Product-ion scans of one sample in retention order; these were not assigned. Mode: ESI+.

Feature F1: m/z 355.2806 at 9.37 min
80.9494 (159), 82.9482 (74), 125.0990 (77), 158.9638 (71), 185.9808 (74), 188.0996 (66), 216.9321 (74), 218.9218 (92), 274.7377 (79), 279.1540 (79), 339.1917 (71), 352.0548 (85), 353.2433 (119), 355.2830 (999)

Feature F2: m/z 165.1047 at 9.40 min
83.0591 (29), 84.0472 (52), 122.0712 (48), 123.0678 (32), 124.0596 (21), 124.0866 (999), 125.0824 (50), 125.1065 (25), 137.8645 (34), 148.0871 (155), 149.0674 (69), 149.1064 (45)

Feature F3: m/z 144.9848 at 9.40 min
121.9657 (999), 123.9643 (66), 131.9615 (106), 144.9817 (337)

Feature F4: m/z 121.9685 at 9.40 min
121.0365 (68), 121.9656 (999), 122.0136 (78), 122.0691 (344), 122.0952 (484)

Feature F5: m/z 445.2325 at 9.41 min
90.9770 (70), 177.0284 (44), 195.9731 (77), 207.9698 (47), 226.9505 (57), 263.9546 (52), 315.0900 (65), 333.0268 (45), 398.9294 (52), 399.2586 (49), 443.2169 (55), 443.2972 (173), 443.3329 (374), 445.2375 (999)

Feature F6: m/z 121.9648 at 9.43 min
82.0671 (63), 121.9655 (999)

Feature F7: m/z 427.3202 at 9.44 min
90.9778 (999), 101.0570 (304), 147.0113 (313), 156.0078 (294), 170.0373 (255), 179.1031 (284), 190.9009 (304), 191.0153 (304), 193.0881 (333), 212.0378 (255), 226.9486 (539), 283.0126 (313), 379.2464 (264), 425.2797 (539)

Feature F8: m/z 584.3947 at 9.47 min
158.9684 (227), 184.8815 (263), 208.8887 (221), 235.9585 (263), 261.1673 (233), 263.9532 (365), 331.9453 (263), 368.9553 (245), 530.3906 (239), 575.3746 (221), 581.2752 (275), 582.3694 (790), 582.8777 (819), 584.3906 (999)

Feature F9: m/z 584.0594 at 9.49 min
90.9777 (188), 194.0000 (111), 233.0352 (130), 235.9627 (174), 263.9606 (98), 317.8979 (106), 331.9487 (148), 337.1033 (111), 399.9307 (140), 494.8874 (132), 581.2836 (98), 582.3218 (174), 582.3704 (999), 584.0618 (370)

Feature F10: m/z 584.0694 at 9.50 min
81.0308 (270), 99.0813 (275), 140.9786 (211), 184.8853 (227), 186.1214 (211), 195.9698 (686), 263.9587 (465), 303.9518 (243), 399.9169 (259), 467.9232 (265), 545.6362 (221), 581.2480 (265), 582.3645 (999), 584.0704 (956)

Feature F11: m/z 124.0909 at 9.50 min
83.0629 (999), 84.0449 (812), 107.0599 (526)

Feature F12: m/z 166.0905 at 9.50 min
82.0637 (21), 83.0599 (85), 84.0443 (79), 85.0441 (25), 107.0615 (26), 121.9725 (20), 123.0788 (40), 124.0582 (29), 124.0866 (999), 125.0783 (106), 138.1033 (21), 148.0864 (101), 149.0858 (83), 149.1144 (23)

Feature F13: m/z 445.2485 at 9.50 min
90.9819 (86), 135.0416 (75), 158.9443 (91), 179.0678 (180), 187.0316 (78), 191.0067 (83), 233.0187 (115), 242.9337 (86), 287.1027 (91), 331.9408 (137), 399.2374 (191), 399.9361 (113), 443.2210 (78), 443.3382 (999)

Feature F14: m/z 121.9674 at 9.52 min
95.0604 (53), 97.0760 (81), 97.9476 (66), 121.9665 (999)

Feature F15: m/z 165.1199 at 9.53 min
76.9973 (68), 80.9465 (48), 82.0284 (44), 107.0624 (44), 108.0581 (50), 123.0882 (84), 124.0850 (999), 125.0724 (46), 125.0849 (82), 142.0364 (64), 147.0870 (50), 148.0854 (317), 149.0752 (50), 150.0787 (110)

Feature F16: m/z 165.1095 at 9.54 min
81.0402 (61), 83.0593 (154), 96.0703 (55), 123.0942 (82), 124.0582 (35), 124.0875 (999), 125.0705 (135), 125.0841 (205), 126.0658 (47), 137.1040 (42), 147.0520 (45), 147.0704 (50), 148.0871 (207), 165.1123 (884)

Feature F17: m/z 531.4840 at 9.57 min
90.9748 (282), 125.0841 (71), 158.9634 (246), 176.9807 (87), 181.0805 (71), 195.9669 (90), 208.8871 (69), 226.9533 (402), 263.9579 (92), 528.3965 (73), 528.4186 (73), 529.2694 (96), 529.4111 (129), 531.4837 (999)

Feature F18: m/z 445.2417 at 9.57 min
87.9806 (59), 226.9523 (82), 242.9237 (54), 259.0348 (56), 263.9570 (56), 287.1045 (59), 315.0889 (53), 369.1886 (72), 374.1020 (61), 399.2329 (128), 441.3633 (74), 443.2481 (118), 443.3343 (457), 445.2381 (999)

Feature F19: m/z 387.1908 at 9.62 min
90.9749 (165), 175.9998 (159), 182.0389 (165), 183.1062 (148), 191.0162 (272), 218.9266 (165), 230.1114 (148), 249.1664 (187), 253.1204 (238), 300.1497 (278), 313.2023 (148), 341.1909 (295), 385.2567 (999), 385.3032 (182)

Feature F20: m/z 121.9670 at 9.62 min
83.0592 (50), 121.9644 (999)

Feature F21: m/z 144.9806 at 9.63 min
121.9652 (999), 123.9643 (38), 131.9611 (101), 144.9817 (257)

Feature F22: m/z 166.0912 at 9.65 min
83.0600 (24), 85.0382 (20), 107.0628 (60), 121.0770 (24), 124.0865 (999), 125.0690 (97), 125.0887 (24), 148.0865 (44), 149.0841 (55)

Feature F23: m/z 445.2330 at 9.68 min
180.0709 (60), 195.9712 (77), 213.9798 (48), 226.9448 (63), 243.0578 (47), 259.0334 (63), 311.1465 (51), 315.0980 (117), 331.9540 (86), 399.2404 (114), 442.9747 (54), 443.2896 (105), 443.3320 (541), 445.2341 (999)

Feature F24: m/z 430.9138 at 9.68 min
90.9791 (203), 158.9379 (86), 158.9625 (191), 170.0390 (122), 185.8601 (89), 195.1023 (83), 226.9496 (999), 248.9923 (131), 362.9234 (116), 365.1504 (86), 428.3057 (250), 428.3473 (101), 429.2806 (513), 429.3191 (328)

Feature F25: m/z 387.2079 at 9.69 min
80.9491 (293), 100.9536 (157), 133.0328 (233), 147.0144 (261), 152.0089 (157), 184.9807 (212), 190.0173 (179), 191.0136 (217), 219.1325 (233), 238.9571 (163), 341.1832 (239), 385.1961 (239), 385.2582 (999), 385.2883 (749)

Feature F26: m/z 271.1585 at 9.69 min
100.0736 (88), 135.0041 (257), 136.0530 (84), 137.0759 (118), 138.1287 (125), 149.0739 (143), 150.0674 (95), 190.1158 (195), 196.1221 (107), 213.1028 (99), 230.1396 (999), 231.1307 (283), 269.1083 (99), 271.1575 (323)

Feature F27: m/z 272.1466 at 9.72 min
94.0640 (92), 109.0805 (135), 135.0032 (386), 148.0862 (132), 149.0910 (82), 151.0881 (86), 190.0950 (86), 191.0914 (92), 213.1164 (76), 229.2613 (96), 230.1404 (999), 231.1472 (96), 270.2779 (234), 272.1496 (791)

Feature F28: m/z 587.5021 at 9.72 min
80.9498 (185), 90.9773 (171), 158.9623 (120), 195.9738 (147), 213.9846 (127), 216.9227 (260), 217.9274 (175), 226.9626 (154), 253.9264 (212), 271.1195 (243), 337.1103 (188), 497.9257 (133), 584.3962 (140), 587.5091 (999)

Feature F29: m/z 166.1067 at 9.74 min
83.0583 (55), 84.0452 (91), 97.0779 (30), 107.0430 (38), 108.0812 (36), 123.0771 (30), 124.0859 (999), 125.0805 (143), 125.1089 (29), 138.0920 (36), 140.0853 (30), 148.0839 (84), 149.0818 (50), 149.1639 (37)

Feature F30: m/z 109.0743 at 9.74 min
96.0045 (66), 109.0757 (999)

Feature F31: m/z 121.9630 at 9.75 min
79.0552 (50), 82.0660 (40), 95.0739 (46), 106.0644 (54), 107.0571 (61), 116.9905 (40), 121.9662 (999)

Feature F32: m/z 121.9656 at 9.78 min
81.0421 (31), 81.9609 (53), 94.0647 (55), 121.9658 (999)

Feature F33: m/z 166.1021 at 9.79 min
84.0453 (70), 107.0587 (60), 108.0445 (27), 123.0912 (25), 124.0865 (999), 125.0858 (128), 126.0784 (27), 147.0910 (27), 148.0860 (76), 149.0872 (41), 150.0682 (51), 151.0064 (22)

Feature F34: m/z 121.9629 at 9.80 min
82.0624 (35), 121.9646 (999)

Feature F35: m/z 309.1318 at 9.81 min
90.9721 (108), 136.0074 (80), 140.9732 (84), 175.0323 (238), 184.0583 (84), 184.8905 (84), 195.9480 (71), 213.9845 (179), 241.1119 (80), 253.1097 (87), 277.1181 (84), 280.1165 (74), 307.1439 (269), 309.1299 (999)

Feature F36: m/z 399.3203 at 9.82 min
90.9772 (435), 100.1150 (516), 146.9998 (419), 181.0479 (403), 226.9569 (532), 230.9895 (403), 263.9571 (612), 265.9072 (467), 313.1919 (467), 329.2441 (467), 331.1693 (451), 379.3227 (451), 397.1924 (999), 397.2238 (645)

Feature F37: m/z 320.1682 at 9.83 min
87.9748 (276), 168.0336 (264), 175.1193 (253), 185.0778 (321), 187.0314 (299), 213.1139 (907), 233.0830 (299), 237.1220 (356), 238.1150 (299), 252.9751 (471), 278.1379 (413), 293.9170 (344), 300.1963 (287), 320.1717 (999)

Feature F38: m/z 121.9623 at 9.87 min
82.0662 (999)

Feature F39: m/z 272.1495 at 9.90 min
85.1028 (67), 133.0745 (75), 135.0020 (140), 148.0853 (202), 195.1128 (88), 202.9701 (70), 224.9868 (88), 230.1374 (215), 231.1209 (67), 231.1401 (119), 232.1116 (70), 237.1848 (83), 270.2802 (140), 272.1479 (999)

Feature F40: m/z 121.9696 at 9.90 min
83.0617 (23), 121.9659 (999)

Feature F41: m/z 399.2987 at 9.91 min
80.9478 (680), 101.0728 (999), 147.0121 (552), 171.0287 (659), 191.0140 (616), 195.9664 (829), 198.0765 (659), 233.0257 (659), 239.0994 (574), 271.1192 (616), 283.2611 (680), 332.1530 (659), 337.1051 (595), 393.2112 (595)

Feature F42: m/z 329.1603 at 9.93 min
80.9479 (57), 90.9770 (145), 117.9718 (55), 147.9749 (53), 149.0578 (202), 158.9642 (221), 181.0489 (59), 207.1232 (80), 215.8852 (53), 255.1070 (53), 269.8488 (57), 283.1570 (91), 303.1219 (67), 329.1557 (999)

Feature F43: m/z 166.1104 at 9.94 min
82.9486 (26), 83.0585 (44), 84.0463 (90), 107.0593 (23), 122.0694 (21), 123.0918 (77), 124.0538 (39), 124.0871 (999), 125.0740 (189), 126.0760 (24), 147.0898 (26), 148.0879 (44), 149.0730 (46)

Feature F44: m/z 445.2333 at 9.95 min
90.9741 (55), 169.9927 (55), 195.9661 (58), 207.1492 (55), 219.8051 (58), 227.1256 (60), 263.9662 (92), 309.0277 (55), 331.9498 (213), 333.1140 (49), 399.2350 (106), 443.2309 (85), 443.3343 (576), 445.2375 (999)

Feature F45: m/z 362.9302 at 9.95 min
80.9475 (70), 90.9772 (677), 97.0640 (77), 158.9614 (567), 176.9714 (67), 183.0919 (82), 184.8904 (67), 192.9743 (57), 216.9256 (57), 226.9513 (999), 243.1015 (187), 347.3282 (62), 361.1443 (302), 361.2172 (77)

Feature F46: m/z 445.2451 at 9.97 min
90.9782 (316), 190.0026 (124), 195.9716 (287), 213.9825 (120), 233.0198 (113), 258.9991 (134), 259.0356 (240), 315.1515 (120), 331.9426 (243), 339.7575 (134), 389.1669 (156), 401.0672 (120), 443.2971 (443), 443.3383 (999)

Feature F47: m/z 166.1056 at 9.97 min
81.0432 (42), 83.0618 (51), 84.0446 (62), 123.0651 (20), 123.0930 (31), 124.0867 (999), 125.0677 (77), 148.0854 (80), 149.0704 (30), 149.0951 (31), 164.1244 (20)

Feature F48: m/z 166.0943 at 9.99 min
83.0623 (48), 84.0454 (25), 124.0875 (811), 125.0449 (17), 125.0864 (102), 126.0776 (16), 126.9267 (34), 138.1033 (18), 148.0847 (68), 149.0729 (20), 166.0980 (999)

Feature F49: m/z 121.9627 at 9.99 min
121.9653 (999), 122.0710 (150), 122.0968 (426)

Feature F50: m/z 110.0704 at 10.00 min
94.0646 (49), 97.0104 (105), 106.0142 (95), 110.0711 (999)

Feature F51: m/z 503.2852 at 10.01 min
90.9776 (77), 123.0416 (77), 207.1397 (82), 265.9617 (77), 298.9827 (91), 337.1067 (136), 369.0010 (82), 400.2409 (150), 445.2594 (77), 457.2900 (168), 458.2895 (106), 501.2732 (115), 501.2961 (130), 503.2830 (999)

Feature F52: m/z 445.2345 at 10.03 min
93.0303 (51), 158.9643 (62), 195.9707 (95), 226.9547 (110), 233.0189 (70), 293.2683 (54), 311.2725 (50), 331.9429 (80), 372.1681 (63), 389.1721 (97), 443.2303 (99), 443.2876 (68), 443.3330 (349), 445.2361 (999)

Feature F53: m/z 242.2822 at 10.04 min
106.9213 (67), 107.9571 (67), 107.9704 (67), 123.0790 (87), 143.0576 (51), 162.0927 (46), 172.0867 (58), 185.0816 (76), 188.0884 (58), 200.8409 (64), 203.1297 (46), 214.1359 (58), 232.0062 (58), 242.2821 (999)

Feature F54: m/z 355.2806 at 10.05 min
80.9512 (74), 90.9577 (87), 90.9783 (183), 125.0223 (64), 158.9312 (74), 226.9480 (106), 227.9465 (77), 230.1875 (61), 272.9769 (61), 320.2447 (85), 353.1912 (228), 353.2272 (103), 353.2500 (122), 355.2815 (999)

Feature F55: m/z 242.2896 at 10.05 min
85.0993 (609), 107.9614 (609), 134.0700 (634), 138.9043 (487), 171.0577 (463), 173.9691 (731), 174.1034 (682), 183.1025 (487), 184.0749 (536), 187.1094 (536), 197.1146 (561), 199.0998 (902), 201.1106 (658), 203.0999 (999)

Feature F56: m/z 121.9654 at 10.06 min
93.0900 (98), 121.9666 (999)

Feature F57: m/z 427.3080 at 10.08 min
90.9765 (270), 123.0422 (264), 158.9443 (170), 158.9653 (247), 193.0797 (170), 213.9337 (223), 226.9490 (999), 257.0399 (176), 267.1605 (223), 343.2228 (165), 358.9614 (194), 380.9117 (217), 425.2325 (264), 425.2542 (323)

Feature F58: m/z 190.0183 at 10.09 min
87.0186 (50), 87.9619 (66), 87.9772 (219), 104.0075 (999), 105.8573 (45), 107.0607 (45), 121.9779 (42), 122.0160 (100), 147.0100 (192), 149.0809 (100), 165.9831 (50), 173.0658 (74), 175.1271 (66)

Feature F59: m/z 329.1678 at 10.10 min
90.9760 (999), 135.0046 (258), 137.0542 (285), 146.0648 (183), 149.0579 (263), 158.9610 (295), 176.0908 (161), 183.0656 (183), 197.0843 (328), 270.2823 (188), 283.1525 (242), 327.1450 (172), 327.1796 (403), 327.2570 (242)

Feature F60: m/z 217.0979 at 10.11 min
80.9476 (999), 82.9456 (416), 90.9759 (167), 121.0592 (204), 140.1040 (227), 148.0849 (356), 148.9802 (167), 161.0903 (167), 163.0663 (197), 175.0784 (235), 177.0704 (235), 191.1280 (257), 200.1163 (204), 201.0994 (204)

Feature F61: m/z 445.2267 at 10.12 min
95.0460 (61), 158.9607 (61), 226.9603 (94), 236.2222 (65), 283.3103 (61), 331.9368 (149), 385.2167 (69), 389.1736 (94), 394.3404 (65), 399.2267 (110), 399.9181 (71), 443.1766 (86), 443.2608 (194), 443.3358 (999)

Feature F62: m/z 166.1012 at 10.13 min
81.0430 (50), 82.0266 (18), 83.0612 (43), 107.0630 (19), 124.0862 (884), 125.0844 (96), 147.0711 (19), 148.0840 (51), 149.0667 (20), 166.0977 (999)

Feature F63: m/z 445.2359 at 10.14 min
148.0144 (52), 179.0687 (78), 199.0540 (45), 226.9497 (76), 233.0271 (60), 259.0238 (52), 316.9920 (45), 371.1601 (46), 389.1696 (98), 389.3018 (48), 399.2305 (122), 443.2409 (61), 443.3345 (340), 445.2373 (999)

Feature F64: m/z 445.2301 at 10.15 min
90.9776 (157), 195.9692 (150), 263.9678 (209), 315.0986 (135), 331.9379 (179), 333.1077 (132), 390.1731 (154), 399.2228 (172), 399.2485 (234), 443.0137 (179), 443.2262 (154), 443.2711 (172), 443.3016 (293), 443.3374 (999)

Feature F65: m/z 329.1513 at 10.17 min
90.9788 (999), 103.9812 (281), 105.0041 (340), 105.0327 (262), 107.9646 (311), 149.0590 (796), 158.9599 (330), 167.0369 (349), 192.0145 (243), 207.1208 (349), 263.9487 (272), 327.1800 (330), 327.2256 (291), 327.2596 (369)

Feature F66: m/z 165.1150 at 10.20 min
83.0585 (62), 84.0428 (50), 122.0902 (25), 123.0843 (33), 124.0870 (999), 125.0841 (73), 137.0787 (56), 148.0857 (200), 149.0875 (84), 165.1145 (259)

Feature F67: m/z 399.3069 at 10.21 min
105.0013 (62), 158.9654 (45), 226.9497 (72), 233.0546 (42), 243.0310 (39), 259.0627 (69), 267.1192 (67), 298.3434 (39), 313.1556 (47), 328.8871 (40), 331.0098 (36), 397.1835 (43), 397.2776 (99), 399.3062 (999)

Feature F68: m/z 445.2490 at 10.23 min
90.9753 (129), 101.0703 (129), 140.9736 (143), 144.1088 (104), 195.9701 (143), 226.9445 (106), 331.9485 (243), 341.1978 (123), 389.1680 (154), 399.2385 (140), 442.3871 (104), 443.2372 (129), 443.2976 (316), 443.3340 (999)

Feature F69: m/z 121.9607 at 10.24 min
95.0635 (757), 107.0663 (999)

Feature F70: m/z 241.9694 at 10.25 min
85.1011 (333), 87.9780 (999), 106.9525 (535), 107.9667 (761), 169.0566 (262), 169.1157 (428), 173.9853 (262), 175.0899 (345), 181.1199 (297), 200.1135 (321), 200.1427 (250), 202.1019 (357), 203.1044 (404), 240.1405 (535)

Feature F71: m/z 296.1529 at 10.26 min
87.9787 (76), 90.9764 (954), 91.9789 (84), 133.1072 (84), 138.0689 (74), 158.9607 (778), 176.0751 (97), 180.9534 (79), 226.9507 (999), 230.1039 (79), 237.0748 (74), 237.1148 (116), 238.1358 (74), 296.1502 (189)

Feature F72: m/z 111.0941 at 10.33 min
97.0095 (59), 109.0774 (53), 111.0908 (999)

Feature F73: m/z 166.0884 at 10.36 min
81.0435 (23), 83.0600 (43), 84.0441 (54), 103.8522 (44), 107.0612 (52), 109.0771 (33), 124.0585 (37), 124.0862 (999), 125.0744 (84), 148.1485 (25), 164.1136 (29)

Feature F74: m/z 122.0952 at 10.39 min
82.0661 (83), 122.0954 (999)

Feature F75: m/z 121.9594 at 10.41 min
82.0673 (999), 103.9556 (955)

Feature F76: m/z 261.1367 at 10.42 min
90.9773 (177), 107.9644 (124), 126.0279 (999), 158.9609 (220), 202.1360 (91), 203.0988 (113), 246.0976 (150), 259.1170 (91), 259.1478 (161)

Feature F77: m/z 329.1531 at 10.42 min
90.9778 (179), 95.0452 (56), 124.0845 (85), 149.0593 (125), 166.0699 (60), 167.0805 (58), 192.0871 (58), 214.0386 (56), 240.2681 (65), 240.9840 (67), 261.1092 (96), 263.9545 (113), 270.2752 (67), 329.1546 (999)

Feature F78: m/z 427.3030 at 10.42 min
89.0615 (63), 90.9786 (51), 158.9624 (138), 175.0169 (57), 182.9955 (57), 226.9503 (118), 233.0188 (92), 295.1480 (104), 301.1397 (57), 385.2362 (85), 424.2421 (59), 425.1572 (55), 425.2148 (55), 427.2972 (999)

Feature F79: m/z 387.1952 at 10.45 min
123.0401 (305), 169.0168 (194), 180.0697 (229), 181.0749 (187), 216.9192 (194), 249.9264 (264), 322.0219 (215), 324.3228 (250), 341.1908 (701), 347.0364 (222), 385.1521 (236), 385.2107 (284), 385.2582 (999), 385.2923 (389)

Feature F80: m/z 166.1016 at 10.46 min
83.0572 (64), 84.0453 (28), 92.9801 (19), 97.0774 (15), 107.0622 (24), 107.9622 (20), 123.0952 (18), 124.0859 (558), 125.0878 (117), 147.0886 (18), 148.0915 (24), 149.1015 (23), 151.0014 (14), 166.0979 (999)

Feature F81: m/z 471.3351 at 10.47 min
123.0788 (43), 146.9996 (52), 152.9648 (46), 195.0587 (47), 195.0991 (57), 234.0227 (46), 258.9983 (41), 328.2606 (67), 330.9753 (43), 337.1009 (214), 380.3139 (49), 445.2324 (47), 469.3080 (86), 471.3281 (999)

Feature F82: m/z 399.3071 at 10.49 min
101.0735 (52), 150.1372 (41), 158.9609 (43), 195.9692 (41), 251.0887 (44), 252.0988 (64), 283.1167 (47), 297.2442 (40), 306.1407 (64), 310.2504 (40), 379.1912 (55), 397.1866 (59), 397.2949 (125), 399.3062 (999)

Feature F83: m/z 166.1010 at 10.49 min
83.0650 (30), 84.0445 (37), 84.0821 (22), 124.0867 (999), 125.0850 (78), 127.0824 (30), 148.0890 (95), 166.0971 (885)

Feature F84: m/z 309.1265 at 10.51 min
169.0469 (360), 181.0611 (360), 193.0847 (347), 195.0739 (306), 195.9656 (600), 198.0957 (306), 206.1299 (320), 229.1132 (293), 240.9659 (293), 241.9704 (573), 289.1175 (293), 293.1372 (426), 307.1485 (999), 307.1957 (853)

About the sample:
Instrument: impact
Run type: blank
Method: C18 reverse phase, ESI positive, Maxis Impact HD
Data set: Malawi Legume Study
